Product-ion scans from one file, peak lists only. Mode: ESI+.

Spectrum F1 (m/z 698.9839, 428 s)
133.0870:100 698.9888:82 689.9686:63 109.0764:59 426.7781:52 698.9805:47 329.2345:38 447.8068:38 147.1053:38 465.9784:37

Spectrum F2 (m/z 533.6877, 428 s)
133.0888:100 133.0870:74 102.0678:65 226.1497:41 191.1271:38 129.0921:38 177.1147:38 249.8360:35 279.1854:30 242.1627:30

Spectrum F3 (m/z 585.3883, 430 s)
103.0761:100 102.0678:85 133.0870:73 133.0888:73 177.1147:68 133.0851:58 177.1126:54 372.2424:45 124.0820:41 279.9411:35

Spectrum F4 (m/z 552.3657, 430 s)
133.0870:100 102.0694:55 133.0888:38 101.0613:37 204.1393:33 102.0678:32 250.1608:30 103.0761:25 305.1972:24 460.2618:22

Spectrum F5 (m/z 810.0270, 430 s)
133.0870:100 124.0820:29 133.0888:28 102.0694:25 109.0764:21 133.0851:21 134.0897:14 315.2081:14 109.0748:14 147.1053:13

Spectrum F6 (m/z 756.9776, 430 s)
133.0888:100 133.0870:89 102.0678:59 342.2289:54 124.0837:52 101.0597:48 177.1126:45 103.0793:43 131.0910:39 102.0694:38

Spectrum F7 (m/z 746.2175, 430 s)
133.0870:100 133.0888:90 109.0764:43 102.0694:35 109.0781:30 177.1147:29 124.0837:29 102.0678:26 131.0892:25 133.0851:25

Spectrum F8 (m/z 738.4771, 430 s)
133.0888:100 102.0694:82 109.0764:78 147.1053:77 133.0870:69 102.0678:53 177.1147:53 177.1189:47 131.0910:45 735.1539:37

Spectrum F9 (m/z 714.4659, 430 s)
133.0870:100 102.0694:56 133.0888:55 177.1147:34 102.0678:31 103.0777:29 109.0764:26 103.0761:23 101.0597:22 133.0906:22

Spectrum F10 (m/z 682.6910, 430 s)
133.0870:100 133.0888:67 109.0748:40 177.1147:37 676.9470:35 102.0710:31 677.4487:30 124.0820:23 101.0597:23 133.0851:22

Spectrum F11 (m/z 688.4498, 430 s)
133.0870:100 360.2398:74 336.8304:70 533.7571:69 684.9428:68 177.1147:62 340.9554:59 685.2075:55 101.0581:54 494.5424:53

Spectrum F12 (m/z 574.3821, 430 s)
133.0888:100 133.0870:63 177.1147:55 133.0851:48 177.1126:47 102.0710:44 501.8224:37 292.6950:34 109.0781:34 103.0777:33

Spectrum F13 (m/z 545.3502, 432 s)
102.0694:100 133.0870:87 177.1147:43 177.1168:40 147.1034:38 177.1105:36 100.0771:35 153.1069:30 385.2354:28 133.0851:28

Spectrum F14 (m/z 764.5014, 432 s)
133.0888:100 101.0597:70 124.0820:69 133.0906:49 102.0678:48 133.0870:45 455.2849:40 347.7351:39 263.1753:38 397.2629:33

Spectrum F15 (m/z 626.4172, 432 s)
133.0870:100 177.1147:78 133.0888:47 103.0761:41 109.0764:31 102.0678:27 129.0939:22 102.0694:20 275.1890:19 307.7090:19

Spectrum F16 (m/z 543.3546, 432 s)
124.0820:100 133.0870:96 133.0888:74 102.0694:60 153.1030:60 133.0906:45 134.0915:40 101.0660:35 527.3436:32 317.2145:32

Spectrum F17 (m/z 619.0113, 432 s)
133.0870:100 133.0888:91 177.1147:41 102.0678:37 177.1126:33 131.0892:26 175.1182:25 608.6990:23 425.0887:22 466.0978:22

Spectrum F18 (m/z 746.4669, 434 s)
507.3457:100 373.2523:98 315.8650:90 722.6533:90 177.1168:89 397.2786:84 691.4638:67 727.7856:61 618.4142:58 177.1105:55

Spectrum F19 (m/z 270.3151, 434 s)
270.3191:100 270.3165:57 186.2281:2 102.1301:1 102.1285:1 186.2195:1 100.1135:1 103.1339:1

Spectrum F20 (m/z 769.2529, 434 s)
133.0870:100 103.0761:48 102.0694:31 102.0678:27 133.0888:24 116.0843:23 102.0710:22 99.0821:21 177.1147:19 129.0921:18

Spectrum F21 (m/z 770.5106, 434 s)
133.0870:100 133.0888:70 770.5150:56 102.0678:42 131.0892:41 770.5193:39 146.0950:35 124.0837:33 134.0915:31 129.0939:30

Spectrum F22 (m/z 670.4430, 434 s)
133.0888:100 102.0694:71 102.0678:68 133.0870:53 666.4420:46 293.1954:39 177.1147:35 285.6973:35 133.0906:34 117.0911:33

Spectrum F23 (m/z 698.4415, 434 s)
696.4634:100 696.8054:98 133.0870:95 129.0921:83 109.0764:51 101.0613:51 691.7963:47 363.2423:41 103.0777:38 691.1190:38

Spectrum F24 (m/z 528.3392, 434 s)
133.0888:100 177.1147:86 182.1255:50 133.0870:47 129.0921:41 133.0906:41 168.1069:40 254.1784:39 227.1370:36 175.1140:36

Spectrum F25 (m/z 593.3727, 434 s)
318.1891:100 367.4317:79 512.7633:74 133.0906:70 301.7012:67 387.2758:66 591.1617:65 411.9893:64 400.8964:59 457.5131:55

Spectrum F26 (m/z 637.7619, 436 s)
133.0870:100 102.0678:84 133.0888:82 124.0820:48 102.0710:39 124.0837:36 632.0859:32 147.1034:30 109.0764:30 131.0910:28

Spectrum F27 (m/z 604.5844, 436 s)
133.0888:100 133.0870:95 177.1147:90 102.0694:83 101.0597:56 131.0910:55 102.0678:50 103.0761:48 129.0921:46 109.0764:39

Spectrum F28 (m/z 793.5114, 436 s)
133.0870:100 133.0888:72 102.0710:52 117.0928:46 701.7532:41 285.6866:40 536.8466:39 191.1293:37 103.0777:37 319.2160:36

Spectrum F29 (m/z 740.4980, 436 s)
133.0870:100 740.4937:78 124.0802:31 103.0777:29 740.4893:29 133.0888:25 439.9993:24 312.7049:24 343.2411:24 645.9193:24

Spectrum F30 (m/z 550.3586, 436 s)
102.0694:100 133.0888:60 102.0678:56 133.0870:48 314.2101:41 109.0781:37 133.0906:31 292.8680:30 101.0581:29 153.1050:26

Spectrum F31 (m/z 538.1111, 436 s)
133.0888:100 124.0837:43 131.0892:42 291.1830:42 133.0870:40 288.8363:40 103.0761:39 256.1574:37 219.7906:35 274.1624:34

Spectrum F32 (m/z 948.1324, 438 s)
133.0906:100 146.0950:67 117.0928:64 103.0761:58 133.0870:56 131.0765:55 146.0969:55 109.0781:53 103.0745:52 131.1091:49

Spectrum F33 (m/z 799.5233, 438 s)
133.0870:100 133.0888:79 124.0820:59 133.0906:56 102.0678:47 133.0851:44 124.0837:43 109.0781:42 102.0694:31 129.0939:31

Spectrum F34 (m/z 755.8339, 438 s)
133.0870:100 133.0888:49 102.0694:34 103.0745:25 102.0710:24 109.0764:23 755.8337:23 103.0761:22 129.0921:21 147.1034:20

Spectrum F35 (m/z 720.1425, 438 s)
133.0870:100 133.0888:51 718.2336:31 717.9796:28 102.0694:26 177.1147:25 102.0678:24 103.0793:20 129.0939:17 431.9517:16

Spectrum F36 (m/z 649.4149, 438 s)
133.0888:100 101.0613:58 102.0678:47 133.0870:47 102.0694:41 103.0777:40 124.0820:33 133.0906:31 109.0764:30 103.0761:30

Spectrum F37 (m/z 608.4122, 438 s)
133.0888:100 133.0870:91 604.3907:76 147.1034:58 374.2513:58 602.7407:56 602.7446:54 109.0781:53 284.2008:49 101.0613:48

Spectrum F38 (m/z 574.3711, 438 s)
133.0888:100 103.0777:84 133.0870:71 146.0950:61 102.0694:60 103.0761:57 235.1516:36 240.1675:36 177.1147:36 177.1105:32

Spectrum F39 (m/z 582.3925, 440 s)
177.1168:100 102.0694:79 177.1126:72 217.1256:72 279.1828:66 292.1788:60 198.1220:58 254.8363:57 391.4355:57 103.0777:55

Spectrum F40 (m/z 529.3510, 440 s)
133.0870:100 133.0906:90 177.1168:88 453.3112:64 317.6819:59 260.9190:56 264.1837:56 102.0678:51 367.2288:51 222.1537:49

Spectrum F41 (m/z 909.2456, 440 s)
133.0888:100 102.0662:36 102.0678:31 103.0713:27 124.0855:27 124.0837:26 131.0747:25 147.1072:25 133.0906:24 133.0779:24

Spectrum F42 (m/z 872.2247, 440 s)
147.1034:100 131.0910:88 133.0888:83 102.0662:57 102.0678:57 133.0870:47 569.0530:46 425.2744:42 102.0694:38 111.0793:38

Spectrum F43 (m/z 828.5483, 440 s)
133.0870:100 133.0888:87 177.1147:63 420.9513:59 828.5538:57 533.3483:50 381.2385:45 537.3483:45 177.1105:43 323.2207:43

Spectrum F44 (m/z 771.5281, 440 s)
147.1053:100 123.0929:71 102.0694:63 396.9291:63 771.5374:60 133.0906:54 103.0761:54 274.1807:50 133.0888:48 182.1255:47

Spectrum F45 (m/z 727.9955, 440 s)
133.0870:100 133.0888:100 728.0031:88 103.0777:85 133.0851:58 344.9031:47 484.8003:45 441.2897:44 309.8806:40 456.8103:40

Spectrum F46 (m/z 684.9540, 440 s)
133.0888:100 102.0694:86 101.0613:76 109.0781:50 124.0837:46 109.0764:45 103.0793:39 133.0870:37 177.1168:36 426.7683:34

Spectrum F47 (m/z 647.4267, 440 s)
133.0888:100 133.0870:69 133.0851:42 109.0781:38 102.0694:38 177.1147:35 124.0837:33 264.1786:31 129.0921:30 177.1168:29

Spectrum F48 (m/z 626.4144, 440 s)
133.0870:100 109.0764:38 102.0694:35 147.1034:28 124.0837:27 133.0906:21 310.2200:21 367.7498:21 124.0820:21 316.1965:19

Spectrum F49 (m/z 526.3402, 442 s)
124.0837:100 133.0870:81 102.0678:72 124.0820:69 224.8185:53 153.1050:44 177.1147:43 124.0855:37 133.0906:37 109.0764:34

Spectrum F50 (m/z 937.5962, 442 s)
133.0870:100 133.0888:66 507.8264:35 762.4780:33 935.8245:32 116.0860:32 109.0764:30 133.0906:28 762.9974:27 117.0945:27

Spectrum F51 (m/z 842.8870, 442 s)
133.0870:100 133.0888:55 109.0764:38 102.0694:30 101.0629:27 102.0662:27 129.0939:24 147.1034:21 129.0903:20 127.0747:19

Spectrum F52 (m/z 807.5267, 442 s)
133.0888:100 805.8631:61 102.0694:59 805.8676:58 133.0870:57 801.5041:50 368.2561:47 109.0781:46 129.0903:46 805.5222:46

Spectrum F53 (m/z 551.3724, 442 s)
177.1168:100 133.0870:67 109.0764:65 205.8112:61 102.0678:58 103.0777:58 306.1974:58 386.2658:58 427.2941:56 327.8138:56

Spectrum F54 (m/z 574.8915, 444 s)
133.0870:100 386.9214:80 320.2247:69 133.0888:66 416.0311:62 308.2165:56 412.0278:56 146.0931:54 551.0023:54 320.8783:53

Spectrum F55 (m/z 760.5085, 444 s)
133.0870:100 133.0888:87 760.5113:78 103.0777:50 129.0939:38 102.0694:38 103.0761:35 109.0764:32 101.0613:31 147.1015:29

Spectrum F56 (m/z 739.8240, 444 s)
133.0870:100 177.1147:60 133.0888:59 101.0613:57 191.1271:49 103.0761:42 102.0710:39 109.0764:39 102.0678:37 377.9257:36

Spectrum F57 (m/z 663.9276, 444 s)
133.0888:100 133.0870:76 124.0820:67 663.9313:51 325.2011:47 129.0939:45 102.0678:41 133.0851:35 383.2683:34 129.0903:32

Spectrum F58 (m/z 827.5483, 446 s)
109.0748:100 133.0870:59 432.2868:54 235.1516:54 638.0795:49 133.0815:48 187.1371:40 309.1883:39 329.2316:39 133.0906:37

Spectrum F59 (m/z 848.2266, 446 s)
133.0870:100 133.0888:65 177.1147:57 124.0837:48 109.0748:47 146.0950:40 140.0972:40 101.0613:38 238.1587:31 284.1821:31

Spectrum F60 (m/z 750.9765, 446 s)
133.0870:100 133.0888:73 102.0678:64 101.0613:36 129.0921:27 101.0597:25 177.1168:24 133.0906:24 102.0694:22 133.0851:20

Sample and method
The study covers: Penicillium atramentosum, Vibrio cholerae O1 biovar El Tor
Acquired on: timsTOF fleX
Preparation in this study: LC-TIMS-MS/MS and MALDI-TIMS-qTOF imaging on a timsTOF fleX; samples at 1 mg/mL in methanol.
Sample: method: timsTOF fleX
Title: TIMSCONVERT Raw Data LC-TIMS-MS/MS MALDI-TIMS-qTOF-DD MAALDI-TIMS-qTOF-IMS
MassIVE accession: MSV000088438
